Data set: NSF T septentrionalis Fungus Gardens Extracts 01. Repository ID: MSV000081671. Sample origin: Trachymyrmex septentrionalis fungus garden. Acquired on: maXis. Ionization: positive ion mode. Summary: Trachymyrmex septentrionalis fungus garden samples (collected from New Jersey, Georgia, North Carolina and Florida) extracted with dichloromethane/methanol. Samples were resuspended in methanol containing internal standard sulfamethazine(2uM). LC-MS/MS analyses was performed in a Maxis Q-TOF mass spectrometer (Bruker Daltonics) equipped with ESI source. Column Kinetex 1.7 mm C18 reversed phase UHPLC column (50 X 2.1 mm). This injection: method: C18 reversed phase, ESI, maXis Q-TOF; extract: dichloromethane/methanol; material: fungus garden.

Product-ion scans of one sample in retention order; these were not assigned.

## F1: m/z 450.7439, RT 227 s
232.044 103
243.114 80
244.927 86
259.016 81
278.915 90
317.066 80
427.359 107
435.230 78
447.737 485
450.743 999

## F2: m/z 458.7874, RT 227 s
211.113 538
234.076 527
255.042 521
261.071 571
283.178 999
295.992 527
303.119 511
317.990 489
351.071 527
391.695 505

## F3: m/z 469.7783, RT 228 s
217.105 656
222.140 648
240.119 859
243.115 673
287.153 789
306.153 735
391.196 706
409.168 660
447.234 999
447.737 855

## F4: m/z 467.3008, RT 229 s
177.111 627
221.137 999
240.105 724
243.120 584
309.185 462
349.187 490
447.235 986
447.735 515
448.239 453
463.247 553

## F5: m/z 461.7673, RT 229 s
239.157 557
261.984 653
284.177 622
287.149 903
304.853 522
305.168 713
349.178 999
375.217 783
391.186 743
419.220 768

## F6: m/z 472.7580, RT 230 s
177.113 114
199.123 117
221.146 100
298.139 127
358.103 105
419.229 157
462.875 109
469.747 188
470.253 185
472.758 999

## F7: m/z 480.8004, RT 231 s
177.109 999
221.135 331
239.154 320
261.127 362
287.131 342
331.171 502
371.230 348
435.224 522
463.254 297
479.242 405

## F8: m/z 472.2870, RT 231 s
177.111 999
314.051 329
338.076 316
339.227 322
357.061 358
375.195 283
382.188 296
399.190 309
438.906 293
469.746 276

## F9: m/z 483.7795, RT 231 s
175.099 491
177.111 999
235.123 471
305.155 556
375.204 846
391.190 580
393.208 548
437.235 749
463.242 491
479.253 919

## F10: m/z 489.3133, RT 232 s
177.108 348
195.129 337
221.139 425
284.137 505
287.146 291
305.160 445
419.222 448
421.218 319
469.246 999
470.750 296

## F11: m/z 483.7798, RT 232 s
243.109 879
265.162 839
270.128 735
277.099 839
303.033 927
318.974 695
322.055 815
331.164 807
349.178 999
391.193 791

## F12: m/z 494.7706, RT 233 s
215.058 34
305.148 52
350.677 34
383.254 39
431.023 40
463.248 41
491.259 68
491.764 244
492.256 92
494.770 999

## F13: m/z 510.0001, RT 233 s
177.113 332
213.070 238
386.976 254
395.488 999
424.472 372
424.967 200
425.048 180
454.943 238
468.079 178
489.488 352

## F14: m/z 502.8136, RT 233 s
177.111 999
199.129 481
219.124 385
221.136 450
287.143 340
288.157 348
305.147 450
375.196 430
399.056 325
419.232 521

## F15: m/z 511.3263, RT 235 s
177.111 799
188.108 316
221.138 999
331.178 383
368.981 308
396.937 308
419.230 362
442.485 481
479.273 300
491.259 419

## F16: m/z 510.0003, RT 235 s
203.124 388
212.159 384
225.050 422
288.862 364
369.032 371
414.473 398
432.114 391
442.491 999
442.988 333
461.853 340

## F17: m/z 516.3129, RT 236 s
177.110 390
178.115 373
199.120 356
240.112 353
269.112 356
339.232 373
383.845 416
513.270 999
513.787 676
514.265 486

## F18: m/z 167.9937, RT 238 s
167.992 999
168.022 40
168.061 123

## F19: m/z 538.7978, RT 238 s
229.152 48
287.143 40
299.021 34
326.209 111
464.246 36
535.281 56
535.789 134
536.286 148
536.812 54
538.796 999

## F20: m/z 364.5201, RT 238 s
196.085 657
240.110 699
243.967 999
262.124 671
265.139 761
282.915 678
313.918 629
326.133 803
338.140 643
348.141 776

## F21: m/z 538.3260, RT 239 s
177.110 844
221.151 661
229.158 644
239.141 786
326.213 999
336.085 748
338.130 544
535.284 635
535.791 761
536.294 644

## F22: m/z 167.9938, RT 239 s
166.989 191
167.992 999
168.069 119

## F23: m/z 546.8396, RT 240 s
177.110 999
219.120 656
221.139 892
239.154 352
283.179 211
305.153 239
360.986 230
419.229 526
463.239 218
523.277 320

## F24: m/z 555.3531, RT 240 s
177.117 465
188.104 999
189.103 390
221.137 832
265.162 727
305.156 518
327.194 422
435.220 842
525.287 396
535.286 396

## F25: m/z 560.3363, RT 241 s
177.112 402
188.104 301
203.112 229
408.176 229
438.236 239
524.281 267
557.304 779
557.810 999
558.301 825
558.791 342

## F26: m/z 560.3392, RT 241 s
168.049 387
177.113 999
201.113 343
242.133 339
251.147 474
341.063 372
350.214 379
424.491 412
491.876 339
558.293 459

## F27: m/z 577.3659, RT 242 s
177.112 999
199.124 509
221.139 640
306.161 386
309.187 507
327.203 827
371.223 375
375.194 492
523.280 587
567.297 437

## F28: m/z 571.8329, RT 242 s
177.111 520
221.137 999
305.168 535
327.220 422
348.952 419
375.200 517
375.944 434
437.236 468
516.977 381
518.325 588

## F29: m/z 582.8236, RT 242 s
166.086 32
218.111 31
287.144 36
351.169 32
392.880 32
579.311 191
579.505 33
579.811 147
580.324 160
582.823 999

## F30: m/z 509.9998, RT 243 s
218.104 334
277.040 341
293.123 301
321.114 396
395.484 948
401.194 312
403.732 301
424.470 999
428.996 330
433.941 349

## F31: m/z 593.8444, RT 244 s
168.101 302
177.109 999
188.102 351
199.098 312
319.042 342
349.182 400
371.177 351
419.217 428
460.991 339
569.317 382

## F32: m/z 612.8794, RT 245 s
177.112 661
178.112 280
179.127 291
199.131 265
221.136 999
309.191 334
437.219 287
438.742 287
551.309 316
567.303 267

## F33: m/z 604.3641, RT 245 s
177.110 999
199.120 421
221.139 252
436.202 321
555.228 236
579.637 261
601.326 500
601.823 732
602.331 410
602.832 245

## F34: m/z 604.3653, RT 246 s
177.110 999
188.101 408
201.113 301
222.136 442
265.169 290
309.192 374
375.370 362
416.262 423
472.166 282
601.833 419

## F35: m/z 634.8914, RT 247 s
177.110 985
189.094 289
221.140 999
265.161 280
309.188 400
327.198 455
398.032 250
419.228 358
479.258 388
613.347 372

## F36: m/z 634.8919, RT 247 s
177.111 805
199.125 342
221.135 999
265.166 544
309.189 332
327.198 438
347.170 293
353.215 266
398.242 276
567.303 286

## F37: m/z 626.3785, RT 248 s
177.106 311
281.106 311
283.172 531
479.264 294
491.196 384
623.042 534
623.331 999
623.838 397
624.071 515
624.344 464

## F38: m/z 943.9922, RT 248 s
271.051 69
364.045 98
397.218 70
424.462 78
498.980 64
686.692 63
690.878 80
790.061 79
902.014 77
943.987 999

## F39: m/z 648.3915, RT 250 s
177.111 984
177.128 913
243.127 715
287.033 779
417.017 616
425.046 680
480.136 630
564.459 772
567.250 758
645.352 999

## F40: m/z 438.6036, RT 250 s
177.120 821
221.138 687
351.197 668
355.013 560
375.198 999
381.124 579
386.045 554
393.200 585
422.222 719
428.867 566

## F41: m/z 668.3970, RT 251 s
177.112 999
199.124 582
221.141 842
238.161 251
265.166 366
283.173 233
309.192 241
353.219 285
459.287 367
570.323 224

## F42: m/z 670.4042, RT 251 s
177.115 999
177.141 437
199.132 482
221.138 591
265.161 373
379.027 398
458.104 405
567.281 350
667.357 427
667.883 427

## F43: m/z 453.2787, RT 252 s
168.108 999
216.121 768
219.104 868
243.128 738
264.034 776
341.109 815
349.180 838
393.215 853
435.235 776
437.892 807

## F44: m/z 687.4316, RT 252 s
177.111 232
188.097 147
190.119 172
221.136 999
265.160 310
309.196 253
371.225 189
397.243 230
639.348 232
683.375 132

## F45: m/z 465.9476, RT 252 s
177.112 613
284.133 746
347.169 653
349.186 830
372.184 883
417.226 613
435.224 568
453.238 604
463.246 999

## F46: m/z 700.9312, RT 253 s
177.113 787
210.112 257
221.139 999
223.132 218
263.149 227
265.166 366
375.201 243
507.272 204
525.280 230
657.362 193

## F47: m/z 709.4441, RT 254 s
177.110 999
188.106 614
190.126 357
212.133 310
221.145 845
232.127 324
243.151 339
309.191 514
351.214 425
397.242 380

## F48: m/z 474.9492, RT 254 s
211.106 744
239.146 868
243.125 912
284.137 999
327.209 970
349.185 875
378.157 802
391.189 809
419.223 773
421.699 955

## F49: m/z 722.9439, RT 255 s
177.113 348
199.129 212
221.140 999
222.090 169
265.161 248
283.175 185
309.186 210
425.155 221
441.261 332
486.307 276

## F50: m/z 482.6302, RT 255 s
196.126 737
261.102 898
283.169 791
305.153 743
331.174 844
347.164 844
349.190 731
419.220 850
437.235 999
480.213 802

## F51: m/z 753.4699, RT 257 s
177.113 429
188.104 260
210.115 291
219.125 390
221.134 792
223.120 227
287.146 324
353.230 231
711.963 999
713.959 259

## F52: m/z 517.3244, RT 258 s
177.114 826
221.143 670
222.145 525
296.146 521
349.183 999
391.178 501
424.469 514
437.240 819
463.250 582
481.265 630

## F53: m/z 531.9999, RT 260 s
232.122 674
240.106 408
277.092 374
349.187 532
358.169 365
393.206 584
481.260 999
482.264 541
507.270 380
525.304 368

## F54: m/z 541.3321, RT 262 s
177.120 849
189.074 570
213.899 637
221.142 681
239.149 561
382.437 570
393.212 535
437.243 787
476.900 566
481.265 999

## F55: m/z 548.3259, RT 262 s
168.104 271
177.110 999
199.136 284
240.109 257
351.188 248
393.208 308
402.184 271
432.033 278
523.262 308
526.296 282

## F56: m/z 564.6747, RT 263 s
177.115 702
189.100 316
221.135 999
283.180 343
305.153 387
393.212 446
404.488 310
459.273 359
481.269 406
526.783 365

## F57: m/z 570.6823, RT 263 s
177.113 907
188.102 410
199.093 408
243.121 574
349.182 441
419.222 414
437.230 396
481.262 999
525.278 460
526.289 408

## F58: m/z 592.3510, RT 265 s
177.111 999
202.118 255
221.138 467
265.160 300
309.191 500
380.183 232
394.206 235
407.406 239
415.268 230
437.229 434

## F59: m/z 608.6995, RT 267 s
177.111 999
199.106 274
221.133 639
239.151 273
327.203 276
353.226 254
463.253 402
525.284 281
551.311 261
569.312 377

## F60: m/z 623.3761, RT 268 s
177.110 751
219.125 581
221.138 999
283.172 789
437.236 424
530.952 553
531.307 418
532.968 358
569.310 984
613.342 380

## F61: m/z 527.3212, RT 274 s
174.073 471
219.121 401
221.140 766
234.122 425
331.164 423
393.210 592
437.236 623
469.251 398
523.284 343
525.282 999

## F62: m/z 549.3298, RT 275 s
177.113 915
188.103 785
221.134 480
287.150 514
349.180 569
393.202 999
419.228 649
437.226 835
481.266 607
525.275 658

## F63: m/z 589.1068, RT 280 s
177.109 561
188.103 759
199.127 614
221.135 528
327.205 408
375.195 416
393.211 999
415.261 531
437.240 716
481.261 539

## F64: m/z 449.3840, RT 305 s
175.012 57
225.194 168
228.059 49
337.024 999
338.031 170
393.082 204
447.293 70

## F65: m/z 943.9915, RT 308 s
351.148 75
386.959 70
424.479 82
439.351 127
488.494 83
677.503 72
715.566 82
754.470 68
902.030 69
943.991 999

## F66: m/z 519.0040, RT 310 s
177.115 228
303.142 254
339.969 243
386.476 360
395.480 305
424.471 999
424.971 236
442.479 279
451.483 236
489.487 290

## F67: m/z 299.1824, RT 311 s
163.044 136
205.105 180
236.905 63
282.053 204
283.057 63
284.058 87
297.081 179
297.231 48
299.180 999

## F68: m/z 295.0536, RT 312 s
178.006 357
178.998 110
196.007 999
197.008 96
245.164 186
248.116 213
251.098 134
276.112 281
277.094 107
282.051 101

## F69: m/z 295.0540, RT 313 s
177.994 565
179.004 187
196.005 999
197.005 155
214.217 143
216.120 167
229.038 150
250.932 143
285.194 150
295.056 232

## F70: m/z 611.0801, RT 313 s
241.235 190
257.218 184
274.108 196
313.956 190
317.037 999
366.084 220
482.980 207
491.017 199
558.288 186
597.717 228

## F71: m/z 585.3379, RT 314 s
202.112 129
216.123 999
217.123 179
271.276 150
324.217 210
331.194 117
335.026 82
359.186 103
371.215 803
372.219 197

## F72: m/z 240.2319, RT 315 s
183.178 190
222.850 196
238.150 95
240.229 999

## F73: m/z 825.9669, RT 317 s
198.081 99
315.130 144
363.177 97
548.212 101
548.543 139
596.882 97
635.334 125
821.998 256
823.050 97
825.965 999

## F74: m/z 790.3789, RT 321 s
267.122 431
268.125 55
286.096 70
346.125 63
387.180 999
388.184 221
409.162 395

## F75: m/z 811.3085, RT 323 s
239.759 190
409.161 361
425.138 999
426.139 214
525.123 164
549.022 141
577.854 181
612.260 152
636.438 156
694.969 116

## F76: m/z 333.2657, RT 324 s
195.124 118
199.117 148
223.067 122
240.231 999
241.243 123
242.244 135
244.169 122
269.184 115
277.175 157
316.942 114

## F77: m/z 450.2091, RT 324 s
188.141 287
244.127 175
251.104 219
306.160 226
330.170 919
355.008 200
390.183 533
390.211 361
415.158 213
450.214 999

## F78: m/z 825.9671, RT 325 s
201.040 83
256.998 96
315.005 78
316.912 118
455.229 100
558.867 90
710.586 178
781.071 103
822.015 87
825.977 999

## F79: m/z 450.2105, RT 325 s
188.142 354
198.090 120
219.104 172
235.157 132
245.089 124
330.170 999
390.185 431
391.189 360
418.184 121
450.209 389

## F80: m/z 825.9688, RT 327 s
251.193 146
272.936 127
337.097 128
366.051 138
476.492 166
531.030 128
570.940 135
646.915 135
822.017 197
825.973 999

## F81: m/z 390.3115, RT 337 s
209.127 323
291.206 999
292.211 169

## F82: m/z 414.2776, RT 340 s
179.935 64
203.075 59
212.173 69
219.003 98
237.126 999
238.131 369
292.900 107
315.175 724
316.187 98
397.196 61

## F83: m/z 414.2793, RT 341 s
195.163 57
215.026 64
221.221 48
224.015 104
237.127 999
237.166 46
238.128 182
258.111 69
315.172 477
316.181 137

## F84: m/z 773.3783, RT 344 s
275.063 63
331.130 999
332.132 124
387.193 507
387.325 49
388.199 116
409.177 54

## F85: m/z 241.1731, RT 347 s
209.012 118
239.589 58
241.172 999

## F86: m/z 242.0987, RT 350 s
179.168 717
185.983 707
230.076 905
240.146 999

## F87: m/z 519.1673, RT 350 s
255.056 211
273.064 492
325.327 89
355.141 162
373.152 114
395.485 127
401.102 104
457.343 94
483.191 574
519.164 999

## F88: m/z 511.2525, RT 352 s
199.122 59
223.104 59
265.056 37
300.166 47
353.043 40
374.950 37
413.899 37
453.936 39
508.753 49
511.250 999

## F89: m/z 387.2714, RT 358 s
190.062 127
191.163 138
221.121 142
232.020 95
282.187 106
296.990 102
311.126 92
343.166 441
385.281 95
387.270 999

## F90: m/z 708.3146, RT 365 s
185.149 300
274.166 245
337.116 230
382.132 324
393.155 288
482.202 281
648.301 965
649.297 328
695.777 258
708.321 999

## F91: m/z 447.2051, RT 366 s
165.041 274
186.991 234
241.055 338
252.177 202
295.107 196
298.123 194
353.190 999
389.028 168
391.268 246
445.289 170

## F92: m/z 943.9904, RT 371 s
332.992 205
381.205 164
419.086 198
472.272 272
480.489 163
552.168 200
670.263 215
682.640 159
699.125 175
943.991 999

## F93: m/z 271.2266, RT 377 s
199.148 326
203.136 410
207.214 999
210.138 321
215.147 335
222.099 268
227.081 272
240.233 236
255.207 268
269.156 464

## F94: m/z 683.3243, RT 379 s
200.166 7
203.134 6
269.117 6
314.126 6
399.344 5
409.178 7
429.742 7
647.007 6
668.318 9
683.324 999

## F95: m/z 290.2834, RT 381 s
180.102 413
198.220 999
199.220 184
213.083 124
233.151 139
241.079 132
249.185 785
250.185 200
271.150 112
290.287 695

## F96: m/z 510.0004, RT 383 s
187.128 383
223.972 419
232.968 391
285.210 419
291.012 367
340.162 479
395.485 999
424.279 395
462.383 379
507.331 391

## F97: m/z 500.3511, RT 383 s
219.147 99
237.095 72
239.102 57
251.141 106
267.140 284
268.269 72
345.200 56
401.248 999
402.251 229
409.139 60

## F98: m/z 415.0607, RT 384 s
173.029 119
187.042 77
188.066 102
202.068 394
212.055 74
230.063 999
231.062 68
232.068 67
232.083 63
248.076 379

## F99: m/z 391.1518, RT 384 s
189.164 146
223.174 150
226.146 180
239.063 152
264.926 214
282.969 152
311.372 148
375.210 146
376.315 154
391.153 999

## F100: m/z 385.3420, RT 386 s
176.890 112
187.149 115
224.064 150
252.184 125
260.926 115
301.110 144
301.225 195
306.030 112
317.196 118
383.309 999

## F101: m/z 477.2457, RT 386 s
199.137 36
212.146 37
225.029 51
260.077 38
277.142 36
308.141 39
397.183 555
398.187 119
415.824 39
477.246 999

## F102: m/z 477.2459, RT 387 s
167.996 21
177.089 26
250.111 23
263.137 25
313.138 24
348.967 24
397.184 351
398.186 25
433.967 28
477.246 999

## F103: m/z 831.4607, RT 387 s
253.262 154
327.283 144
397.294 999
398.297 88
407.261 90
415.307 500
416.302 122
417.322 90
616.258 103
827.981 97

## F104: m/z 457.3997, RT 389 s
179.107 58
300.289 36
321.173 37
336.331 59
380.317 403
381.322 78
398.324 538
399.177 86
399.329 205
457.398 999

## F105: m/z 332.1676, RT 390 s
176.998 81
194.026 999
194.059 130
195.027 265
197.134 167
233.189 108
250.096 147
251.095 114
253.050 87
329.201 85

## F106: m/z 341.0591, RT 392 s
178.073 231
179.087 96
194.074 176
195.081 487
196.087 163
223.074 999
224.078 179
233.060 218
251.069 426
253.039 86

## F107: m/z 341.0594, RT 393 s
166.075 126
193.069 168
194.066 190
195.082 391
223.076 999
224.077 154
233.065 170
251.066 248
255.178 170
305.151 133

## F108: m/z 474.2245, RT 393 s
208.132 608
225.160 619
248.025 137
276.014 999
293.042 255
307.238 572
308.242 163
347.126 131
375.118 584
376.121 116

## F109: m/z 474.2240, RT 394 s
208.130 716
209.136 231
225.159 421
261.243 152
276.013 999
277.021 350
293.040 170
307.239 861
347.129 251
375.115 489

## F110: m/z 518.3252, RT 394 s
195.004 66
203.143 120
325.273 100
353.248 999
354.251 188
516.386 40

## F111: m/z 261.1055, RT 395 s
179.027 999
179.099 78
180.030 120
181.024 65
184.096 73
203.145 76
228.068 62
233.159 78
249.123 50
256.124 87

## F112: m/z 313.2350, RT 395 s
175.147 62
201.116 56
211.087 67
224.117 65
265.161 91
266.085 103
270.110 55
295.084 999
296.088 189
313.233 225

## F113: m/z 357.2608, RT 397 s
182.126 99
190.118 91
199.050 118
201.139 133
225.084 104
232.024 111
260.022 426
296.297 91
312.253 105
357.259 999

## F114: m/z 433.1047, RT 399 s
201.062 76
220.116 187
221.183 89
223.050 89
224.053 999
225.053 251
228.144 77
287.167 159
350.334 89
430.315 91

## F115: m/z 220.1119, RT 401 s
178.078 81
191.090 63
202.084 82
203.085 208
204.084 189
205.092 290
206.086 90
218.093 368
220.113 999

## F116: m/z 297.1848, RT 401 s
193.121 219
219.016 103
219.140 345
230.986 91
237.087 90
241.124 999
242.125 262
257.253 80
262.887 90
297.187 287

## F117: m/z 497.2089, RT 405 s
179.995 231
224.057 257
259.141 209
272.963 283
275.115 669
293.126 999
294.128 267
303.109 243
305.072 277
494.312 432

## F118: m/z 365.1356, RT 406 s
216.124 113
243.097 100
256.028 109
267.065 110
276.165 95
279.189 91
281.244 110
316.229 105
350.342 204
365.135 999
